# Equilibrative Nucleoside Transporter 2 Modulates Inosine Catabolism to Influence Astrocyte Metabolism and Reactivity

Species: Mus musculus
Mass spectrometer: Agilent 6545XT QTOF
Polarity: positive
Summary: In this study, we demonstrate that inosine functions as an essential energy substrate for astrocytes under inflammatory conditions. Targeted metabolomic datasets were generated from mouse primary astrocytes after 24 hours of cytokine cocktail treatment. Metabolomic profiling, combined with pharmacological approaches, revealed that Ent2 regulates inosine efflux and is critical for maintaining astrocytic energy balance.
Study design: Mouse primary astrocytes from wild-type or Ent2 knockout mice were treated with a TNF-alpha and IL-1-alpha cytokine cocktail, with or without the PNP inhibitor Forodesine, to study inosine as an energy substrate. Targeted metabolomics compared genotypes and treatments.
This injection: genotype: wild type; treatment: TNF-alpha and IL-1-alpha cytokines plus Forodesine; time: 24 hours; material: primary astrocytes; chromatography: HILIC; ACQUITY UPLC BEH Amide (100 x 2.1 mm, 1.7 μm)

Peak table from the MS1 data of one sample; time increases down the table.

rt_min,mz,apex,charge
12.72,391.283,4.5e2,-
12.72,157.169,3.2e2,-
12.72,345.130,3.8e2,-
12.72,463.316,3.0e2,-
12.73,179.106,3.0e2,-
12.74,123.116,4.5e2,-
12.77,619.179,2.7e2,-
12.77,167.107,8.3e2,-
12.77,169.085,6.3e2,-
12.77,155.070,4.0e2,-
12.77,425.361,3.9e2,-
12.77,214.179,3.3e2,-
12.78,109.064,5.7e2,-
12.79,121.101,6.4e2,-
12.79,115.076,6.4e2,-
12.79,107.086,3.8e2,-
12.80,137.096,5.4e2,-
12.80,429.238,2.7e2,-
12.81,223.976,1.3e3,-
12.81,195.138,5.1e2,-
12.81,239.127,2.6e2,-
12.82,122.096,4.4e2,-
12.82,85.084,2.9e2,-
12.83,142.122,4.3e2,-
12.83,155.107,3.4e2,-
12.83,266.864,3.1e2,-
12.84,241.002,6.9e2,-
12.84,181.123,4.3e2,-
12.84,110.096,4.0e2,-
12.85,251.981,5.8e2,-
12.85,55.054,4.0e2,-
12.87,345.129,3.9e2,-
12.87,85.065,3.8e2,-
12.87,82.065,3.6e2,-
12.87,96.080,3.4e2,-
12.87,101.060,6.7e2,-
12.87,132.076,3.2e2,-
12.87,179.107,2.7e2,-
12.88,157.086,3.7e2,-
12.88,74.096,2.6e2,-
12.91,196.169,1.2e3,-
12.92,136.062,4.6e2,-
12.92,79.054,4.3e2,-
12.92,429.238,2.8e2,-
12.92,329.156,2.8e2,-
12.92,125.071,5.2e2,-
12.92,193.121,3.2e2,-
12.92,123.054,3.1e2,-
12.94,85.065,4.3e2,-
12.95,124.076,4.9e2,-
12.95,139.094,3.4e2,-
12.96,83.050,3.2e2,-
12.97,108.044,4.4e2,-
12.97,109.064,4.0e2,-
12.97,437.301,2.7e2,-
12.97,222.112,2.7e2,-
13.00,112.076,3.3e2,-
13.01,112.095,4.5e2,-
13.01,105.953,4.4e2,-
13.01,128.070,2.7e2,-
13.02,123.054,3.6e2,-
13.02,156.139,7.9e2,-
13.02,81.070,7.6e2,-
13.03,124.085,5.3e2,-
13.06,239.212,3.9e2,-
13.06,304.898,3.6e2,-
13.06,447.343,2.9e2,-
13.07,82.065,3.8e2,-
13.08,111.044,3.0e2,-
13.09,103.086,9.2e2,-
13.10,109.064,5.8e2,-
13.10,320.873,2.6e2,-
13.11,85.065,3.3e2,-
13.11,463.316,2.9e2,-
13.11,122.096,4.5e2,-
13.11,82.914,3.5e2,-
13.15,155.069,4.3e2,-
13.15,266.864,3.1e2,-
13.16,169.133,2.6e2,-
13.16,176.874,3.1e2,-
13.17,117.110,6.4e2,-
13.17,83.049,5.4e2,-
13.18,425.361,3.5e2,-
13.19,124.076,5.6e2,-
13.19,329.157,2.6e2,-
13.20,345.129,3.0e2,-
13.21,288.288,3.9e2,-
13.21,155.107,3.5e2,-
13.22,304.898,3.1e2,-
13.22,165.091,2.9e2,-
13.25,239.212,2.5e2,-
13.26,127.074,4.9e2,-
13.27,55.054,4.3e2,-
13.28,110.096,4.6e2,-
13.28,124.076,4.3e2,-
13.28,157.086,3.3e2,-
13.29,122.096,3.9e2,-
13.29,82.065,2.9e2,-
13.29,222.112,2.7e2,-
13.31,100.082,2.6e2,-
13.32,128.070,3.9e2,-
13.33,107.086,3.6e2,-
13.36,447.343,3.1e2,-
13.36,211.133,2.4e2,-
13.36,111.044,3.0e2,-
13.38,214.179,4.7e2,-
13.38,463.315,3.4e2,-
13.38,179.106,2.9e2,-
13.40,139.094,3.6e2,-
13.41,55.054,3.2e2,-
13.41,85.065,2.8e2,-
13.43,118.122,3.5e2,-
13.44,265.002,3.0e2,-
13.45,136.062,3.6e2,-
13.46,122.096,4.7e2,-
13.46,176.875,3.8e2,-
13.46,425.361,2.9e2,-
13.47,123.116,4.0e2,-
13.47,181.123,3.1e2,-
13.47,198.196,3.1e2,-
13.48,253.227,4.3e2,-
13.49,96.080,3.5e2,-
13.50,119.086,3.4e2,-
13.50,85.065,3.2e2,-
13.51,112.076,3.5e2,-
13.52,137.097,4.0e2,-
13.54,413.264,3.3e2,-
13.54,345.130,2.9e2,-
13.55,425.362,3.0e2,-
13.55,265.003,2.9e2,-
13.56,77.038,4.6e2,-
13.56,55.054,4.5e2,-
13.56,91.054,4.0e2,-
13.56,118.122,3.8e2,-
13.56,429.239,3.0e2,-
13.56,152.070,4.4e2,-
13.56,109.064,4.1e2,-
13.58,202.105,2.5e2,-
13.61,222.112,2.7e2,-
13.61,123.116,2.7e2,-
13.61,83.050,3.2e2,-
13.61,108.044,2.9e2,-
13.62,142.122,4.1e2,-
13.63,288.288,3.4e2,-
13.64,113.115,4.4e2,-
13.65,85.065,3.2e2,-
13.66,198.197,3.1e2,-
13.70,123.116,3.3e2,-
13.71,214.179,4.0e2,-
13.73,82.914,2.9e2,-
13.73,169.133,2.8e2,-
13.74,139.050,4.0e2,-
13.74,93.070,3.1e2,-
13.77,82.065,4.4e2,-
13.77,306.856,3.2e2,-
13.77,73.084,3.2e2,-
13.80,143.117,4.7e2,-
13.81,222.112,3.0e2,-
13.83,195.138,3.6e2,-
13.84,55.054,3.4e2,-
13.84,290.882,3.0e2,-
13.85,237.195,5.2e2,-
13.85,153.138,4.7e2,-
13.85,113.115,3.4e2,-
13.85,96.080,3.2e2,-
13.86,82.065,3.9e2,-
13.86,109.064,3.6e2,-
13.86,79.054,3.2e2,-
13.90,183.101,3.8e2,-
13.90,222.112,3.4e2,-
13.90,251.981,3.3e2,-
13.90,153.091,2.8e2,-
13.91,157.169,4.5e2,-
13.91,118.122,3.0e2,-
13.92,152.070,3.6e2,-
13.93,82.914,3.3e2,-
13.95,91.054,3.5e2,-
13.95,109.100,3.3e2,-
13.97,124.086,4.0e2,-
13.97,96.080,3.0e2,-
13.98,117.110,3.5e2,-
13.98,290.882,3.5e2,-
13.98,139.094,3.2e2,-
14.01,74.096,6.5e2,-
14.01,214.179,3.4e2,-
14.01,127.074,3.3e2,-
14.06,82.065,3.2e2,-
14.06,234.917,3.0e2,-
14.06,393.285,2.8e2,-
14.06,129.102,8.6e2,-
14.06,109.101,4.2e2,-
14.06,288.288,3.4e2,-
14.07,73.084,4.7e2,-
14.07,162.899,3.5e2,-
14.08,81.913,2.8e2,-
14.08,263.145,2.7e2,-
14.11,93.070,2.7e2,-
14.11,421.328,2.5e2,-
14.13,124.086,4.1e2,-
14.13,96.080,3.1e2,-
14.14,82.914,2.8e2,-
14.15,372.828,2.8e2,-
14.17,153.138,3.3e2,-
14.19,169.085,3.5e2,-
14.20,485.429,3.0e2,-
14.21,288.288,2.6e2,-
14.21,78.956,2.8e2,-
14.22,421.328,2.6e2,-
14.25,222.112,3.1e2,-
14.25,180.978,2.7e2,-
14.27,105.954,3.0e2,-
14.27,81.913,3.0e2,-
14.30,306.857,4.2e2,-
14.31,485.429,2.9e2,-
14.31,234.917,2.5e2,-
14.32,115.076,4.4e2,-
14.32,152.070,2.9e2,-
14.34,82.065,2.8e2,-
14.35,237.195,3.0e2,-
14.35,126.021,2.9e2,-
14.36,169.085,3.3e2,-
14.39,81.913,3.1e2,-
14.40,194.116,3.5e2,-
14.44,152.070,2.5e2,-
14.46,101.060,3.1e2,-
14.47,112.095,4.2e2,-
14.47,158.012,4.1e2,-
14.50,153.138,3.6e2,-
14.50,82.065,3.6e2,-
14.51,82.914,3.0e2,-
14.52,152.070,3.9e2,-
14.52,194.117,3.7e2,-
14.52,78.955,2.6e2,-
14.53,101.060,3.8e2,-
14.55,105.953,3.2e2,-
14.55,124.076,3.1e2,-
14.56,74.096,4.0e2,-
14.59,122.096,2.9e2,-
14.60,110.071,4.7e2,-
14.60,96.080,2.9e2,-
14.61,117.110,3.1e2,-
14.64,139.075,2.7e2,-
14.69,115.076,3.8e2,-
14.70,126.021,5.4e2,-
14.70,234.917,3.5e2,-
14.70,158.012,4.4e2,-
14.71,393.285,3.4e2,-
14.72,118.122,2.7e2,-
14.73,91.054,3.3e2,-
14.73,153.138,3.3e2,-
14.74,399.346,3.1e2,-
14.74,143.117,2.8e2,-
14.77,99.978,3.2e2,-
14.78,101.060,3.5e2,-
14.78,121.101,3.4e2,-
14.80,125.071,3.7e2,-
14.80,97.065,6.7e2,-
14.80,153.091,3.2e2,-
14.80,82.914,3.0e2,-
14.82,124.076,3.9e2,-
14.83,174.160,3.0e2,-
14.84,234.917,3.4e2,-
14.85,84.996,2.7e2,-
14.85,152.070,3.6e2,-
14.88,169.085,3.6e2,-
14.88,74.096,2.8e2,-
14.89,124.086,4.6e2,-
14.89,96.080,2.8e2,-
14.90,139.094,3.4e2,-
14.90,146.926,2.9e2,-
14.91,139.075,3.8e2,-
14.91,399.346,3.4e2,-
14.91,115.076,3.3e2,-
14.92,143.117,2.6e2,-
14.93,77.038,3.2e2,-
14.94,70.065,2.7e2,-
14.95,74.096,3.9e2,-
14.95,121.101,3.7e2,-
14.95,78.956,2.9e2,-
14.95,109.101,2.8e2,-
14.95,372.829,2.6e2,-
14.95,241.002,3.4e2,-
14.95,153.138,3.3e2,-
14.96,96.080,3.2e2,-
14.98,99.974,4.1e2,-
15.00,82.914,2.9e2,-
15.00,125.071,4.2e2,-
15.01,174.160,3.0e2,-
15.01,146.926,2.9e2,-
15.02,82.065,3.4e2,-
15.03,158.012,3.4e2,-
15.03,118.122,2.8e2,-
15.04,99.972,3.3e2,-
15.05,81.913,3.4e2,-
15.06,169.085,3.2e2,-
15.08,124.076,3.0e2,-
15.09,152.070,4.0e2,-
15.09,153.138,3.5e2,-
15.09,109.101,3.1e2,-
15.10,393.285,2.6e2,-
15.10,101.060,3.8e2,-
15.12,241.002,2.3e2,-
15.14,104.071,4.1e2,-
15.14,139.094,3.7e2,-
15.14,77.038,2.8e2,-
15.15,99.978,3.8e2,-
15.16,153.091,3.3e2,-
15.17,162.899,3.3e2,-
15.20,115.076,3.9e2,-
15.20,125.071,3.1e2,-
15.22,372.829,3.5e2,-
15.22,78.956,3.2e2,-
15.23,109.100,3.0e2,-
15.24,122.096,2.6e2,-
15.26,99.978,4.1e2,-
15.26,288.288,2.9e2,-
15.29,97.065,7.9e2,-
15.29,149.023,4.3e2,-
15.29,391.283,2.7e2,-
15.30,84.996,3.0e2,-
15.30,153.138,3.7e2,-
15.32,241.002,2.5e2,-
15.33,146.926,2.7e2,-
15.34,121.101,4.2e2,-
15.34,82.065,3.3e2,-
15.34,399.346,3.0e2,-
15.36,77.038,3.7e2,-
15.36,372.827,2.7e2,-
15.37,124.076,4.0e2,-
15.37,162.899,3.1e2,-
15.39,109.101,3.3e2,-
15.39,104.071,2.8e2,-
15.40,70.065,3.1e2,-
15.41,124.086,3.6e2,-
15.42,99.978,3.0e2,-
15.44,174.160,3.5e2,-
15.45,122.096,2.7e2,-
15.46,82.065,3.0e2,-
15.46,125.071,2.9e2,-
15.49,372.829,2.7e2,-
15.49,162.898,3.2e2,-
15.49,109.064,2.4e2,-
15.50,124.076,4.1e2,-
15.50,169.085,3.1e2,-
15.52,93.070,3.4e2,-
15.52,399.346,2.9e2,-
15.54,139.094,3.0e2,-
15.58,124.086,3.7e2,-
15.58,84.996,2.8e2,-
15.59,123.091,3.2e2,-
15.59,399.347,2.7e2,-
15.59,99.977,4.0e2,-
15.59,122.096,3.7e2,-
15.60,153.138,4.3e2,-
15.60,124.076,3.9e2,-
15.60,55.054,3.1e2,-
15.61,288.288,2.9e2,-
15.62,74.096,3.0e2,-
15.63,139.075,3.2e2,-
15.63,109.101,3.1e2,-
15.63,83.998,3.1e2,-
15.63,82.065,3.0e2,-
15.65,70.066,3.3e2,-
15.69,99.978,3.9e2,-
15.69,225.131,3.0e2,-
15.71,78.956,3.0e2,-
15.71,195.138,2.7e2,-
15.72,91.054,2.7e2,-
15.74,117.110,4.2e2,-
15.76,122.096,2.9e2,-
15.79,162.898,3.8e2,-
15.79,93.070,3.8e2,-
15.79,234.917,2.6e2,-
15.81,70.065,2.4e2,-
15.82,82.065,3.2e2,-
15.82,83.998,2.9e2,-
15.82,74.096,2.8e2,-
15.83,139.094,3.6e2,-
15.84,81.913,2.6e2,-
15.84,421.328,2.5e2,-
15.85,112.095,3.5e2,-
15.85,78.956,3.3e2,-
15.87,124.086,4.6e2,-
15.88,109.064,2.9e2,-
15.89,288.288,3.5e2,-
15.89,77.038,3.4e2,-
15.89,102.968,3.5e2,-
15.89,399.346,3.2e2,-
15.89,393.285,2.8e2,-
